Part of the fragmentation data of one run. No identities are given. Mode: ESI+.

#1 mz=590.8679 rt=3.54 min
177.1107	999
133.0857	758
89.0583	617
589.3169	480
590.8671	431
274.1823	354
295.6874	300
230.1535	266
265.1623	247
199.1242	238

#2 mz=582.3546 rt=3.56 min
177.1136	999
89.0607	866
133.0856	689
221.1393	282
243.1516	263
265.1640	183
80.0555	167
302.6767	156
254.1489	146
580.2574	146

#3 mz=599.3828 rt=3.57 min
133.0848	999
590.8745	961
599.3880	590
177.1130	566
89.0601	537
591.3808	518
144.0791	475
593.3506	473
593.8460	438
221.1394	401

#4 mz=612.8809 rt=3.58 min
133.0842	999
89.0589	858
612.8723	510
221.1370	486
274.1827	237
611.3390	231
134.0873	225
102.0670	219
263.1559	210
131.0735	195

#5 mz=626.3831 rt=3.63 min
623.0281	999
624.0307	244
89.0590	152
393.9662	126
133.0877	108
221.1413	105
541.0073	98
243.1614	93
245.9399	73
412.9888	70

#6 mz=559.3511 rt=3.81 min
215.1268	999
559.3467	239
259.1521	238
541.3190	231
303.1786	174
523.3085	171
216.1281	113
542.3252	105
347.2066	96
380.1121	80

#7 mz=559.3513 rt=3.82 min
215.1275	999
89.0608	281
541.3119	275
259.1526	228
559.3564	225
523.3077	204
177.1140	163
216.1306	157
133.0895	121
260.1584	113

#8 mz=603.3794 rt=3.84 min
215.1278	999
585.3448	269
603.3787	185
303.1829	180
567.3361	133
133.0868	132
89.0595	88
259.1537	66
347.2154	63
391.2217	62

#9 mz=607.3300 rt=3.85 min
607.3290	999
317.1503	123
303.1709	87
604.3749	77
301.1492	61
180.0987	60
215.1245	60
182.0833	42
605.3861	40
133.0878	36

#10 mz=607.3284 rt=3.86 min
607.3308	999
317.1490	125
303.1682	91
604.3815	84
301.1595	77
604.3428	71
585.7560	63
273.1609	61
133.0843	60
180.1086	56

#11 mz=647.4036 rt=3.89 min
215.1283	999
647.4052	645
629.3774	232
611.3655	215
133.0838	162
259.1541	131
89.0584	110
347.2047	95
303.1743	94
177.1109	86

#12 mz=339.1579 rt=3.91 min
339.1587	999
282.8014	189
279.1279	129
191.0722	113
149.0450	110
128.9760	91
337.1692	88
138.0580	82
117.0663	79
130.0762	79

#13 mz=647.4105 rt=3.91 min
215.1278	999
629.3753	248
259.1548	242
647.4108	241
611.3665	189
216.1293	177
303.1834	165
217.1333	135
347.2091	105
177.1117	99

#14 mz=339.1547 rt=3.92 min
339.1539	999
163.1146	102
337.1530	96
84.9621	93
299.0882	83
227.0801	80
313.0637	80
177.0818	77
301.0585	77
332.0353	77

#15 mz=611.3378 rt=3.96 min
180.1020	999
611.3366	263
305.1851	181
181.1055	112
306.1935	105
303.1708	98
369.0367	85
391.9360	80
539.9731	78
576.1603	78

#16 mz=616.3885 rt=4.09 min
616.3937	999
229.1444	755
133.0839	283
290.9293	262
558.0164	250
177.1139	223
230.1539	196
246.9194	171
539.9876	153
289.7401	144

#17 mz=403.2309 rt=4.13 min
403.2325	999
193.0479	133
354.7942	129
359.0805	111
192.8748	99
385.0888	94
287.1472	90
300.9977	81
259.0660	75
383.1205	73

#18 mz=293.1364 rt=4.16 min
293.1332	999
233.1004	161
283.0129	137
241.0437	127
275.9943	107
233.1464	104
250.9322	104
215.1292	101
252.0652	101
152.9855	97

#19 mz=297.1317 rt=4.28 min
297.1325	999
187.1587	102
237.1331	102
95.0854	88
280.1234	88
273.0931	83
295.1523	78
156.0796	68
155.1062	66
218.1542	63

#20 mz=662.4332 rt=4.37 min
662.4360	999
143.1063	779
645.4043	122
144.1089	82
551.2972	70
272.1168	67
199.1020	66
333.1696	62
646.4084	62
421.1653	59

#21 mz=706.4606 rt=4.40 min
143.1076	999
706.4628	893
89.0585	278
133.0860	208
144.1137	136
221.1312	133
187.1297	115
95.0806	109
189.1308	109
239.0712	97

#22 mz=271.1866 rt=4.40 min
271.1891	999
253.1439	88
167.0040	79
174.0894	79
222.9997	73
207.0618	70
175.1234	67
206.9235	67
121.1015	64
256.9088	64

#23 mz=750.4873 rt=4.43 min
750.4907	999
143.1074	748
133.0923	199
733.4674	162
538.1977	136
89.0572	132
356.8841	129
562.3077	126
361.2172	122
572.0544	122

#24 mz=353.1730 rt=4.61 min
353.1714	999
193.0979	114
248.1525	91
336.2124	79
285.1694	76
324.0400	76
111.1178	73
99.0805	70
331.1243	70
173.0104	67

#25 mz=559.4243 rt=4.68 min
541.4005	999
233.1744	720
117.0900	705
175.1352	615
559.4173	594
542.3878	337
169.1237	294
118.0906	289
292.2179	273
349.2622	273

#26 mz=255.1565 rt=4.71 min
255.1530	999
91.0533	82
177.1273	80
193.9705	78
235.0954	68
221.1297	66
101.0028	63
151.1097	61
239.1508	54
133.0852	52

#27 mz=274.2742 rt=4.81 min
274.2774	999
171.1394	155
106.0882	110
165.0690	101
189.0965	101
97.9876	89
171.0883	86
170.1645	75
149.9388	72
230.2452	69

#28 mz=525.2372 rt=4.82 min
525.2328	999
203.1378	145
465.2195	145
210.1667	132
109.1041	123
482.2707	123
405.1919	120
437.9902	113
269.1366	110
439.9473	107

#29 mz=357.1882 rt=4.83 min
357.1911	999
313.1645	111
295.3650	78
159.1171	65
210.9486	63
145.1050	61
219.1213	61
325.1910	57
86.0320	54
330.2220	54

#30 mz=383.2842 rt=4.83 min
171.1381	999
365.2522	135
172.1419	122

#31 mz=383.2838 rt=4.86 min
171.1378	999
172.1411	120
365.2544	119

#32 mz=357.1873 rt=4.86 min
357.1899	999
177.0925	62
231.0775	58
128.0602	53
195.1478	53
155.0030	52
251.1815	52
129.0498	50
256.2166	50
89.0598	49

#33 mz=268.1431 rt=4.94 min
268.1417	999
171.1413	284
186.8375	122
95.0402	110
140.0574	102
196.0889	87
233.0734	87
249.0957	85
224.1159	80
100.9884	77

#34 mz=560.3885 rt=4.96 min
171.1380	999
558.3856	410
541.3600	191
172.1417	107
542.3633	44
133.0863	43
89.0594	42

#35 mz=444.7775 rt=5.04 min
171.1388	999
89.0587	90
133.0875	70
436.2633	69
177.1123	57
391.2854	52
254.1589	51
172.1412	43
189.1314	43
109.1057	42

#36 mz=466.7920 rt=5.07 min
171.1378	999
391.1481	200
407.1946	115
458.2884	86
414.1644	72
133.0840	68
259.1196	65
342.0515	65
351.1906	65
409.1750	65

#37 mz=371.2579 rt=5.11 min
325.2508	999
371.2601	982
353.2430	473
199.1479	294
147.1178	283
145.1032	266
213.1651	212
326.2534	181
81.0684	170
221.1338	161

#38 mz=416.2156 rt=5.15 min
119.0848	999
120.0893	171
135.0789	154
391.1467	58
133.0658	45

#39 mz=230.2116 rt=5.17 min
230.2091	999
202.2154	617
212.2026	334
213.2084	225
90.0779	154
150.0972	138
133.9727	135
109.1042	109
215.0610	106
203.2216	74

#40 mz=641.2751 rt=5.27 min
641.2841	999
639.2951	529
199.1477	292
582.2630	190
579.2758	138
521.2324	126
581.2518	121
171.1433	109
145.0985	101
399.2076	82

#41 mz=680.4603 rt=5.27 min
680.4667	999
335.1682	135
405.1581	129
353.1711	107
337.1550	81
424.1129	63
89.0634	58
363.1781	58
479.7621	58
561.3282	56

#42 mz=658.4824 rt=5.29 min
117.0904	999
175.1319	412
185.1539	357
233.1761	311
291.2132	262
655.3169	250
215.1255	141
269.2115	138
176.1411	130
357.1390	130

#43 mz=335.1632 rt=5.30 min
335.1629	999
137.1346	131
135.1206	124
262.1243	102
325.1043	102
178.1649	89
125.0683	83
153.1288	80
141.0872	77
165.0070	77

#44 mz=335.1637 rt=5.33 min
335.1607	999
333.2028	116
279.2257	62
333.1601	60
95.0853	59
107.0687	57
135.1179	57
319.2266	57
101.9877	52
258.1727	52

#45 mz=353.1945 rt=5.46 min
353.1960	999
331.1968	182
137.0579	180
277.1794	162
293.1697	151
185.0267	130
351.1756	119
314.1934	110
337.9754	101
234.1522	98

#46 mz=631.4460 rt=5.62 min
199.1697	999
631.4460	275
613.4148	184
200.1730	126
133.0863	69
614.4200	69
89.0596	43

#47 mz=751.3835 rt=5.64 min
751.3854	999
650.4587	181
731.3336	157
649.4548	137
199.1692	125
437.1873	120
201.1757	118
631.4373	116
171.1371	106
632.4647	102

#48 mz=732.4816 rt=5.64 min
199.1704	999
649.4476	434
117.0919	155
133.0807	140
385.1866	140
124.0265	115
297.1843	112
730.8900	103
365.1414	100
373.0627	97

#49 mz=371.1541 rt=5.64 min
369.1454	999
337.2308	823
151.0766	725
233.0658	666
347.2069	666
247.1705	588
249.9318	588
346.1804	529
355.1256	529
189.1640	509

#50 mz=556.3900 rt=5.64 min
199.1692	999
553.3342	131
199.1237	121
539.3404	121
257.1792	97
200.1746	74
89.0583	72
103.0361	71
207.1285	65
554.2988	62

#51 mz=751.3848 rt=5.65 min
751.3882	999
671.4933	195
651.4507	188
649.4495	146
650.4578	130
749.4711	90
672.5079	85
631.4301	71
177.1148	65
631.3141	57

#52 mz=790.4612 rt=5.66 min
693.4778	999
694.4797	276
199.1708	89
695.4961	82
133.0857	61
195.1183	54
693.4097	44
383.1775	41

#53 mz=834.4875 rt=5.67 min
737.5019	999
738.5097	333
739.5056	75
734.5497	58

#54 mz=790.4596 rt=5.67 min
693.4747	999
694.4783	463
689.5159	94
696.4965	64
439.2245	63
715.5170	62
479.1924	61
199.1661	60
695.4833	58
177.1196	57

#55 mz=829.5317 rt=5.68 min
737.5043	999
733.5570	527
732.5420	378
199.1791	173
825.4901	161
825.3793	157
715.5114	145
371.1647	134
685.0054	115
826.3605	115

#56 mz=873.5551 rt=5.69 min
776.5692	999
781.5312	786
777.5872	339
778.5858	112
257.2411	110
782.5348	109
199.1682	97
89.0572	77
177.1156	77
533.3579	73

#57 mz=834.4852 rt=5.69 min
737.5043	999
738.5046	502
199.1718	119
739.4982	94
733.5465	84
371.1479	70
738.4423	65
599.3308	63
133.0858	62
163.1086	48

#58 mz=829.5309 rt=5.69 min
737.5012	999
732.5444	976
733.5494	388
738.5101	341
133.0882	194
199.1727	173
257.2447	163
825.3558	163
826.3932	157
827.3976	144

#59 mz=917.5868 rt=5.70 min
820.6042	999
825.5558	566
821.6130	368
826.5587	244
371.1577	147
656.3337	142
89.0606	86
177.1113	81
473.2912	81
789.9877	79

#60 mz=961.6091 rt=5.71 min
869.5813	999
864.6271	707
870.5856	460
865.6376	336
89.0599	308
865.5975	235
959.4279	140
181.0105	136
185.1292	130
864.8509	124

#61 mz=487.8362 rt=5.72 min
419.1775	999
442.1912	852
437.1844	648
420.1873	294
277.0035	266
313.2715	253
438.1955	194
240.9824	173
421.1811	168
413.2603	163

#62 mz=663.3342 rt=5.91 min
663.3398	999
660.4896	148
543.3936	142
133.0867	97
620.4088	82
583.4443	74
661.4280	69
583.3653	61
177.1104	57
607.3209	56

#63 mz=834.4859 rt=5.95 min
737.5028	999
738.5057	424
733.5545	95
739.5097	81

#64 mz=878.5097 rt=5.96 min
781.5276	999
782.5327	371
783.5355	116
777.5799	86
778.5908	81
784.5327	44

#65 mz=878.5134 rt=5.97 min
781.5305	999
782.5305	415
783.5315	162
803.5740	48
777.5792	43
89.0589	42
861.4851	40

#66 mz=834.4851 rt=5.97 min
737.5021	999
738.5078	440
739.5096	88
733.5532	59

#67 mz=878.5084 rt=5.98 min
781.5308	999
782.5345	433
783.5420	140
133.0892	58

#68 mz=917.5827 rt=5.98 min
825.5544	999
820.5995	782
821.5999	259
826.5587	235
789.9788	105
914.4504	84
133.0859	74
823.6268	74
822.5919	70
149.0243	66

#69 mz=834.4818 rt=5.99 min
737.5056	999
738.5054	469
739.5110	133
733.5552	78
734.5612	56
779.3730	51
737.4158	49
817.4586	47
760.3955	45
759.3808	44

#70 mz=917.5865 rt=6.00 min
825.5549	999
820.6038	577
821.5978	309
822.6105	195
826.5508	187
193.0475	130
177.1095	98
577.1295	94
578.1390	83
900.5860	77

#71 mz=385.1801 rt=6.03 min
385.1773	999
383.1986	109
86.0595	64
145.0994	64
322.3068	63
271.0958	59
192.0531	55
380.2263	55
339.1945	52
341.2106	46

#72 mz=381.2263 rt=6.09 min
381.2305	999
359.2295	199
379.2495	188
321.2012	183
379.2108	126
164.1555	95
319.1701	88
197.1092	85
333.2598	85
302.2552	80

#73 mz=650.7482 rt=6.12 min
133.0855	999
650.7433	733
177.1122	562
89.0595	457
649.0934	404
407.2039	296
87.0450	294
85.0993	260
643.4097	233
166.0908	222

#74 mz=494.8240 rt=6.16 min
227.2005	999
228.2043	206
89.0596	137
133.0838	123
177.1099	58
166.0921	46

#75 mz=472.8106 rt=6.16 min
227.2005	999
228.2030	195
89.0596	87
133.0855	81
183.1731	45

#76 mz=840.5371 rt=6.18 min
840.5374	999
227.2005	64
228.2052	59
836.5878	51
89.0592	33
838.0032	27
639.3546	26
229.2109	22
837.5036	22
838.5052	21

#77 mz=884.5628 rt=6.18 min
884.5627	999
880.6141	104
228.2061	100
227.1995	88
881.6132	37
89.0592	28
882.0278	25
881.5205	20
683.3795	18
229.2060	16

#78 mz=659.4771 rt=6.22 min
227.2007	999
659.4765	174
228.2039	140
641.4474	108
89.0595	56
133.0856	53

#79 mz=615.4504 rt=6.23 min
227.2007	999
615.4509	153
228.2043	143
597.4210	133
89.0597	47
133.0860	45
598.4248	43

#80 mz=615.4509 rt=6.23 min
227.2008	999
615.4511	221
597.4213	200
228.2039	146
598.4253	73
133.0857	50
89.0596	41

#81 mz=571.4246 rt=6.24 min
227.2005	999
553.3941	161
228.2043	150
571.4240	108
554.3969	51
133.0855	42

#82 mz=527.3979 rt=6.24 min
227.2007	999
509.3689	152
228.2041	134
510.3731	49
527.4002	43

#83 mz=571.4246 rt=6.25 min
227.2008	999
553.3954	217
571.4243	148
228.2041	144
554.3979	67
133.0855	41

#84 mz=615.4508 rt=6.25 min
227.2009	999
615.4520	155
228.2040	148
597.4213	146
598.4249	47
133.0862	47
89.0597	42

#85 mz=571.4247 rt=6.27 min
227.2008	999
553.3954	168
228.2041	135
571.4236	109
554.3996	53
133.0856	42

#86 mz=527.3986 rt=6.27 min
227.2009	999
509.3690	161
228.2042	137
527.3984	54
510.3712	51

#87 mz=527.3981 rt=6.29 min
227.2007	999
509.3687	155
228.2042	143
527.3989	53
510.3719	41

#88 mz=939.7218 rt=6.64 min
343.2223	999
641.4715	220
344.2247	142
642.4739	102

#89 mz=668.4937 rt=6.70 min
668.4896	999
325.2771	923
665.3927	597
307.2657	444
607.3362	318
487.3078	296
547.3232	288
666.4066	282
633.4569	276
605.3702	202

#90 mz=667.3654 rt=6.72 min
667.3677	999
665.3837	243
607.3476	188
547.3292	73
608.3560	66
133.0852	60
89.0614	56
199.1348	52
489.3128	48
325.2840	46

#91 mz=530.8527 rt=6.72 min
255.2321	999
529.3345	167
522.8448	122
89.0604	111
133.0858	111
256.2341	96
530.8578	80
347.1349	72
144.0764	70
441.2824	66

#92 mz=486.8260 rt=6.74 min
255.2329	999
256.2344	186
485.3107	101
133.0869	98
89.0595	76
211.2075	76
221.1411	45
478.3184	45

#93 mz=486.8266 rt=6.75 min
255.2328	999
256.2350	157
211.2047	73
133.0856	69
166.0906	67

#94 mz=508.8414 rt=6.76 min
255.2329	999
256.2347	220
89.0597	125
211.2045	64
507.2989	60
166.0948	55
227.2011	52
133.0871	51
508.8445	50

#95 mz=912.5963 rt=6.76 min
912.5939	999
255.2298	163
908.6377	154
256.2343	73
910.4612	67
909.4473	57
133.0858	41
909.5969	41
909.6506	36
910.5732	30

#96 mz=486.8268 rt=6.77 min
255.2312	999
256.2356	129
210.1156	77
177.1112	72
485.3070	72
478.3167	69
95.0849	63
133.0853	54
188.1060	45
211.2057	45

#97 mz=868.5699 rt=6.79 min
868.5688	999
255.2332	75
256.2362	51
864.6160	50
257.2397	30
865.6158	27
639.3561	13

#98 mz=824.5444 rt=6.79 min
824.5421	999
820.5887	60
255.2325	60
256.2368	59
821.5850	27
257.2375	17
822.5922	14
595.3244	12

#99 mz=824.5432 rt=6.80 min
824.5430	999
820.5901	46
256.2365	45
255.2303	42
595.3275	30
257.2354	22
821.5773	21
822.5987	13

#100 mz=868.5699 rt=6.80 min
868.5694	999
255.2350	79
864.6195	68
256.2361	46
865.6279	40
257.2387	31
639.3536	27
89.0610	24
865.4694	13

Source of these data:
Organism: Homo sapiens
Mass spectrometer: maXis impact HD
Study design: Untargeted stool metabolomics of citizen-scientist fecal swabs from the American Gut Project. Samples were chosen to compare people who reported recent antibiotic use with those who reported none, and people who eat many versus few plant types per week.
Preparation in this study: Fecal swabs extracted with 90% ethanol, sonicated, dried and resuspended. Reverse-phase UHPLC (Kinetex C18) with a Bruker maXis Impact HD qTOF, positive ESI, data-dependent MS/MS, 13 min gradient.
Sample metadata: method: reverse-phase C18 LC-MS, maXis Impact HD qTOF; material: stool (fecal swab); extract: 90% ethanol-water
Data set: American Gut Phase 1 - Metabolomics
Keywords: human, stool, fecal, metabolome
